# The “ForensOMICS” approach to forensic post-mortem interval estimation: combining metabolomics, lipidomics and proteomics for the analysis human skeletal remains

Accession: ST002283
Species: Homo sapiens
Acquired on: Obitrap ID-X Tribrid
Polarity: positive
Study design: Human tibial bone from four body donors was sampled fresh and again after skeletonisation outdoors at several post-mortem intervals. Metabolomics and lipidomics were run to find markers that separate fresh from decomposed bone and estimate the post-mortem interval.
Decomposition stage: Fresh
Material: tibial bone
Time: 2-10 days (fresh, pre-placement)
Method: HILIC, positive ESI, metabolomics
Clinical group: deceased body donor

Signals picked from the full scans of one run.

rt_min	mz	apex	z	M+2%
2.47	437.2346	7.0e4	-	-
2.47	142.1221	7.0e4	-	-
2.47	371.2271	6.3e4	-	-
2.47	877.6623	6.1e4	-	-
2.47	479.3083	5.6e4	-	-
2.47	797.8723	5.6e4	-	-
2.47	596.7099	5.5e4	-	-
2.47	188.1275	5.4e4	-	-
2.47	124.0865	5.2e4	-	-
2.47	471.7946	5.2e4	-	-
2.48	210.1094	2.1e5	-	-
2.48	581.1505	1.9e5	-	-
2.48	744.5025	1.8e5	3	-
2.48	340.1959	1.7e5	-	-
2.48	783.1976	1.6e5	3	-
2.48	537.6749	1.2e5	-	-
2.48	759.5122	1.2e5	-	-
2.48	395.3043	1.1e5	-	-
2.48	562.8857	1.0e5	-	-
2.48	563.1359	6.9e4	-	-
2.48	759.8472	6.7e4	-	-
2.48	533.3391	6.7e4	-	-
2.48	271.1280	6.4e4	-	-
2.48	577.8665	6.0e4	-	-
2.48	602.9129	5.9e4	2	-
2.48	797.9960	5.9e4	-	-
2.49	574.1427	8.4e4	-	-
2.49	244.1535	5.3e4	-	-
2.50	364.1859	1.7e5	-	-
2.50	346.2764	7.4e4	-	-
2.50	574.3939	7.3e4	-	-
2.51	585.1491	6.0e4	-	-
2.52	726.5217	3.0e5	-	-
2.52	992.7424	2.3e5	-	-
2.52	646.4669	2.1e5	-	-
2.52	772.6120	2.0e5	1	-
2.52	876.6583	1.3e5	-	-
2.52	759.1783	1.3e5	-	-
2.52	528.4044	1.3e5	-	-
2.52	771.0491	1.3e5	-	-
2.52	570.4558	1.1e5	-	-
2.52	523.3341	1.1e5	-	-
2.52	660.9843	1.1e5	-	-
2.52	753.9710	9.9e4	-	-
2.52	419.3148	9.5e4	-	-
2.52	596.5077	9.3e4	-	-
2.52	773.8537	8.8e4	-	-
2.52	798.2076	8.7e4	3	-
2.52	581.7010	8.3e4	3	-
2.52	327.3804	7.7e4	-	-
2.52	556.4397	7.6e4	-	-
2.52	735.0208	7.3e4	-	-
2.52	627.7675	7.2e4	-	-
2.52	729.5895	7.2e4	-	-
2.52	394.3521	7.1e4	-	-
2.52	844.5842	6.9e4	-	-
2.52	774.5216	6.9e4	-	-
2.52	666.4219	6.7e4	-	-
2.52	613.9196	6.6e4	-	-
2.52	685.5635	6.3e4	-	-
2.52	614.1701	6.3e4	-	-
2.52	595.9056	6.0e4	-	-
2.52	468.3884	5.9e4	-	-
2.52	404.2173	5.9e4	-	-
2.52	297.2414	5.8e4	-	-
2.52	108.0552	5.4e4	-	-
2.52	625.1771	5.3e4	-	-
2.53	513.3855	2.8e5	2	-
2.53	491.3728	1.8e5	-	-
2.53	209.1376	1.4e5	-	-
2.53	281.1466	8.4e4	-	-
2.53	328.1954	8.3e4	-	-
2.53	508.6587	8.1e4	-	-
2.53	508.4558	6.8e4	-	-
2.53	305.1155	6.1e4	-	-
2.53	511.3260	5.5e4	-	-
2.53	873.5352	5.3e4	-	-
2.53	557.9130	2.6e5	-	-
2.53	594.4434	2.1e5	-	-
2.53	668.4802	1.6e5	-	-
2.53	372.2223	1.5e5	-	-
2.53	512.4141	7.4e4	-	-
2.53	603.0429	6.6e4	-	-
2.53	646.9688	6.4e4	-	-
2.53	617.7176	5.2e4	-	-
2.53	614.4823	5.0e4	-	-
2.54	616.4565	2.2e5	-	-
2.54	416.2483	1.1e5	-	-
2.54	460.2742	8.4e4	-	-
2.54	612.5024	5.6e4	-	-
2.55	249.1701	1.3e5	-	-
2.55	238.1640	9.8e4	-	-
2.57	367.2092	3.3e5	-	-
2.57	319.2257	1.9e5	-	-
2.57	301.2151	1.7e5	-	-
2.57	337.2362	1.1e5	-	-
2.57	407.2038	1.1e5	-	-
2.57	215.1746	9.6e4	-	-
2.57	525.3234	6.6e4	-	-
2.58	312.2004	2.2e5	-	-
2.58	472.9826	1.5e5	-	-
2.58	356.1808	1.4e5	-	-
2.58	705.0108	1.3e5	-	-
2.58	443.2855	1.2e5	-	-
2.58	298.2002	9.1e4	-	-
2.58	394.2281	5.5e4	-	-
2.58	348.2163	5.0e4	-	-
2.59	173.4593	2.5e5	-	-
2.59	362.2528	2.4e5	-	-
2.59	327.2153	1.2e5	-	-
2.59	501.0138	1.1e5	-	-
2.59	253.1635	1.1e5	-	-
2.59	390.2845	9.9e4	-	-
2.59	474.9800	8.6e4	-	-
2.59	817.6415	8.5e4	-	-
2.59	342.2116	8.1e4	-	-
2.59	536.4018	8.0e4	-	-
2.59	503.0114	7.8e4	-	-
2.59	267.1316	6.7e4	-	-
2.60	271.1642	4.0e5	-	-
2.60	291.1944	3.3e5	-	-
2.60	514.0088	2.7e5	-	-
2.60	257.1486	2.5e5	-	-
2.60	312.1542	2.1e5	-	-
2.60	269.1486	2.1e5	-	-
2.60	116.0701	1.7e5	-	-
2.60	212.1273	1.6e5	-	-
2.60	231.0967	1.5e5	-	-
2.60	245.1487	1.5e5	-	-
2.60	516.0062	1.4e5	-	-
2.60	388.2676	1.4e5	-	-
2.60	402.2327	1.3e5	-	-
2.60	441.2698	1.3e5	-	-
2.60	342.1652	1.2e5	-	-
2.60	256.1533	1.1e5	-	-
2.60	346.2579	1.1e5	-	-
2.60	226.1429	1.0e5	-	-
2.60	358.2068	8.6e4	-	-
2.60	210.1118	8.5e4	-	-
2.60	168.1012	8.4e4	-	-
2.60	240.1584	8.0e4	-	-
2.60	430.2635	6.7e4	-	-
2.60	410.2221	5.8e4	-	-
2.60	167.1060	5.6e4	-	-
2.61	404.2633	4.1e5	-	-
2.61	275.1995	3.8e5	-	-
2.61	244.1534	3.8e5	-	-
2.61	353.2312	3.7e5	-	-
2.61	211.1433	3.7e5	-	-
2.61	232.0265	3.6e5	-	-
2.61	312.1905	3.4e5	-	-
2.61	760.5813	3.4e5	1	-
2.61	232.1534	3.1e5	-	-
2.61	182.0804	3.0e5	-	-
2.61	325.2262	2.9e5	-	-
2.61	146.9797	2.9e5	-	-
2.61	187.1433	2.8e5	-	-
2.61	356.2171	2.8e5	-	-
2.61	364.2683	2.8e5	-	-
2.61	349.2001	2.7e5	-	-
2.61	299.1992	2.7e5	-	-
2.61	284.1594	2.7e5	-	-
2.61	256.1646	2.5e5	-	-
2.61	385.2073	2.4e5	-	-
2.61	128.0701	2.3e5	-	-
2.61	758.5660	2.3e5	-	-
2.61	199.1797	2.3e5	-	-
2.61	449.2747	2.3e5	-	-
2.61	214.1430	2.3e5	-	-
2.61	714.5483	2.2e5	-	-
2.61	123.0435	2.1e5	-	-
2.61	197.0914	2.1e5	-	-
2.61	341.1807	2.0e5	-	-
2.61	366.1629	2.0e5	-	-
2.61	325.1997	2.0e5	-	-
2.61	429.2696	2.0e5	-	-
2.61	271.1278	2.0e5	-	-
2.61	152.0700	1.8e5	-	-
2.61	383.2049	1.8e5	-	-
2.61	239.1377	1.8e5	-	-
2.61	782.5664	1.8e5	-	-
2.61	270.1689	1.7e5	-	-
2.61	256.1281	1.7e5	-	-
2.61	387.2370	1.7e5	-	-
2.61	229.1537	1.6e5	-	-
2.61	788.6080	1.6e5	-	-
2.61	385.2209	1.6e5	-	-
2.61	326.2309	1.5e5	-	-
2.61	286.1637	1.5e5	-	-
2.61	211.1069	1.4e5	-	-
2.61	199.1433	1.4e5	-	-
2.61	244.1280	1.4e5	-	-
2.61	268.1282	1.4e5	-	-
2.61	463.2534	1.4e5	-	-
2.61	342.2013	1.3e5	-	-
2.61	355.1966	1.3e5	-	-
2.61	368.2150	1.3e5	-	-
2.61	383.2282	1.3e5	-	-
2.61	230.1379	1.3e5	-	-
2.61	427.2534	1.3e5	-	-
2.61	167.0809	1.3e5	-	-
2.61	358.2326	1.3e5	-	-
2.61	200.1274	1.3e5	-	-
2.61	112.0752	1.2e5	-	-
2.61	727.0231	1.2e5	-	-
2.61	142.0857	1.2e5	-	-
2.61	315.1939	1.2e5	-	-
2.61	189.1226	1.2e5	-	-
2.61	315.2022	1.2e5	-	-
2.61	375.2160	1.2e5	-	-
2.61	359.2213	1.1e5	-	-
2.61	438.3780	1.1e5	-	-
2.61	255.1330	1.1e5	-	-
2.61	228.1219	1.1e5	-	-
2.61	160.0961	1.1e5	-	-
2.61	211.1321	1.1e5	-	-
2.61	347.2420	1.1e5	-	-
2.61	331.1886	1.1e5	-	-
2.61	361.2362	1.1e5	-	-
2.61	230.1490	1.1e5	-	-
2.61	156.1013	1.1e5	-	-
2.61	307.1893	1.1e5	-	-
2.61	185.1276	1.0e5	-	-
2.61	474.2893	1.0e5	-	-
2.61	369.2126	1.0e5	-	-
2.61	357.2045	9.9e4	-	-
2.61	329.2310	9.6e4	-	-
2.61	288.1795	9.4e4	-	-
2.61	121.9656	9.1e4	-	-
2.61	430.2786	9.0e4	-	-
2.61	184.0961	8.9e4	-	-
2.61	352.1845	8.9e4	-	-
2.61	261.1223	8.7e4	-	-
2.61	167.1173	8.6e4	-	-
2.61	366.2264	8.6e4	-	-
2.61	269.1848	8.5e4	-	-
2.61	282.1437	8.1e4	-	-
2.61	140.0700	7.9e4	-	-
2.61	314.2060	7.8e4	-	-
2.61	139.1112	7.7e4	-	-
2.61	270.1803	7.4e4	-	-
2.61	120.0802	7.0e4	-	-
2.61	195.1363	6.9e4	-	-
2.61	154.0857	6.8e4	-	-
2.62	349.1825	4.0e5	-	-
2.62	415.2535	3.7e5	-	-
2.62	481.2606	3.0e5	-	-
2.62	357.3465	2.7e5	-	-
2.62	227.1017	2.4e5	-	-
2.62	215.1381	1.7e5	-	-
2.62	100.0753	1.1e5	-	-
2.62	267.0940	1.0e5	-	-
2.62	465.2694	9.2e4	-	-
2.62	267.1696	8.9e4	-	-
2.62	378.1647	8.4e4	-	-
2.62	187.1256	7.3e4	-	-
2.62	229.1174	7.0e4	-	-
2.63	594.1436	3.1e5	-	-
2.63	596.1413	2.3e5	1	-
2.63	177.1016	1.8e5	-	-
2.63	172.0961	1.5e5	-	-
2.63	531.1848	1.4e5	-	-
2.63	271.2368	1.2e5	-	-
2.63	459.2791	1.2e5	-	-
2.63	155.0809	7.9e4	-	-
2.63	137.0703	7.2e4	-	-
2.63	252.1584	5.8e4	-	-
2.64	139.1350	4.0e5	-	-
2.64	408.1680	3.3e5	-	-
2.64	409.2190	3.1e5	-	-
2.64	256.1744	3.0e5	-	-
2.64	306.2415	2.6e5	-	-
2.64	243.1329	2.5e5	-	-
2.64	401.2382	1.7e5	-	-
2.64	410.1659	1.5e5	-	-
2.64	408.3464	1.5e5	-	-
2.64	241.1173	1.5e5	-	-
2.64	173.1277	1.3e5	-	-
2.64	308.1204	1.2e5	-	-
2.64	333.2525	1.0e5	-	-
2.64	752.1860	9.6e4	-	-
2.64	318.2987	6.1e4	-	-
2.64	754.1851	5.9e4	-	-
2.65	173.4613	2.9e5	-	-
2.65	370.7349	1.5e5	-	-
2.65	233.0777	1.5e5	-	-
2.65	553.1172	1.5e5	-	-
2.65	141.0653	1.1e5	-	-
2.65	494.1112	1.1e5	-	-
2.65	452.3208	1.1e5	-	-
2.65	396.3099	1.1e5	-	-
2.65	569.3118	8.1e4	-	-
2.65	337.1837	8.0e4	-	-
2.65	425.3101	7.3e4	-	-
2.65	157.0965	7.3e4	-	-
2.65	212.1482	5.6e4	-	-
2.66	240.1796	4.1e5	-	-
2.66	146.0595	3.4e5	-	-
2.66	532.1796	2.9e5	1	-
2.66	379.2483	2.7e5	2	-
2.66	284.2056	1.7e5	-	-
2.66	115.0861	1.7e5	-	-
2.66	298.1750	1.5e5	-	-
2.66	166.0856	1.3e5	-	-
2.66	171.1122	1.2e5	-	-
2.66	336.2884	1.2e5	-	-
2.66	583.1466	9.9e4	-	-
2.66	129.1017	9.9e4	-	-
2.67	784.4871	3.7e5	1	-
2.67	828.5129	3.0e5	1	-
2.67	290.2680	2.8e5	-	-
2.67	132.1014	2.5e5	-	-
2.67	392.7481	2.4e5	-	-
2.67	316.1855	1.7e5	-	-
2.67	665.2421	1.6e5	-	-
2.67	294.1049	1.5e5	-	-
2.67	581.1485	1.5e5	-	-
2.67	446.2901	1.2e5	-	-
2.67	595.1466	1.1e5	-	-
2.67	175.1070	1.0e5	-	-
2.67	230.2469	8.0e4	-	-
2.67	256.1896	7.6e4	-	-
2.67	184.1074	6.5e4	-	-
2.68	274.2731	2.1e5	-	-
2.68	601.2809	1.7e5	-	-
2.68	414.7608	1.5e5	-	-
2.68	186.0753	9.5e4	-	-
2.69	280.2261	1.0e5	-	-
2.69	338.1676	9.7e4	-	-
2.69	436.7737	8.4e4	-	-
2.69	324.2158	8.1e4	-	-
2.69	422.3257	6.0e4	-	-
2.69	429.2121	5.5e4	-	-
2.69	294.1420	5.4e4	-	-
2.70	225.1226	3.6e5	-	-
2.70	872.5390	2.9e5	1	-
2.70	115.0498	2.8e5	-	-
2.70	242.1491	2.2e5	-	-
2.70	916.5649	2.1e5	1	-
2.70	604.3523	2.0e5	-	-
2.70	648.3779	1.6e5	-	-
2.70	265.1150	1.5e5	-	-
2.70	560.3259	1.5e5	-	-
2.70	516.2997	1.1e5	-	-
2.70	380.3155	1.0e5	-	-
2.70	301.1859	7.9e4	-	-
2.70	858.5994	7.6e4	-	-
2.70	424.2186	7.4e4	-	-
2.70	201.1954	7.2e4	-	-
2.70	469.3596	7.1e4	-	-
2.70	277.1899	6.8e4	-	-
2.70	598.0843	6.8e4	-	-
2.70	287.2068	5.9e4	-	-
2.70	536.4017	5.7e4	-	-
2.70	379.1586	5.0e4	-	-
2.71	197.1278	4.1e5	-	-
2.71	960.5915	1.3e5	-	-
2.71	692.4039	1.2e5	-	-
2.71	660.9837	9.1e4	-	-
2.71	189.0516	8.8e4	-	-
2.71	736.4299	6.6e4	-	-
2.71	386.2384	6.0e4	-	-
2.71	382.3311	6.0e4	-	-
2.71	472.2737	6.0e4	-	-
2.72	182.1897	1.9e5	-	-
2.72	607.4277	1.3e5	-	-
2.72	159.0759	1.2e5	-	-
2.72	257.2216	1.2e5	-	-
2.72	252.1311	1.1e5	-	-
2.72	298.1387	1.1e5	-	-
2.72	593.0867	1.0e5	-	-
2.72	458.7873	6.9e4	-	-
2.72	612.4252	6.8e4	-	-
2.72	690.9941	6.0e4	-	-
2.72	539.7166	5.7e4	-	-
2.72	534.8433	5.3e4	-	-
2.72	362.1370	4.9e4	-	-
2.73	524.3726	5.3e4	-	-
2.73	484.2531	5.2e4	-	-
2.74	305.2214	1.0e5	-	-
2.74	143.0810	8.4e4	-	-
2.74	110.0596	6.7e4	-	-
2.74	198.1118	6.3e4	-	-
2.75	314.2679	2.8e5	1	-
2.75	352.1472	1.7e5	-	-
2.75	198.1271	1.2e5	-	-
2.75	155.1537	9.3e4	-	-
2.75	239.1382	9.2e4	-	-
2.75	249.1700	7.8e4	-	-
2.75	518.3156	6.6e4	-	-
2.75	140.0701	6.5e4	-	-
2.75	322.2002	5.8e4	-	-
2.75	210.1117	5.6e4	-	-
2.76	330.1649	3.8e5	1	-
2.76	212.1175	3.3e5	-	-
2.76	123.0548	3.2e5	-	-
2.76	170.9692	1.3e5	-	-
2.76	286.1751	1.0e5	-	-
2.76	375.2234	7.7e4	-	-
2.76	295.2257	6.0e4	-	-
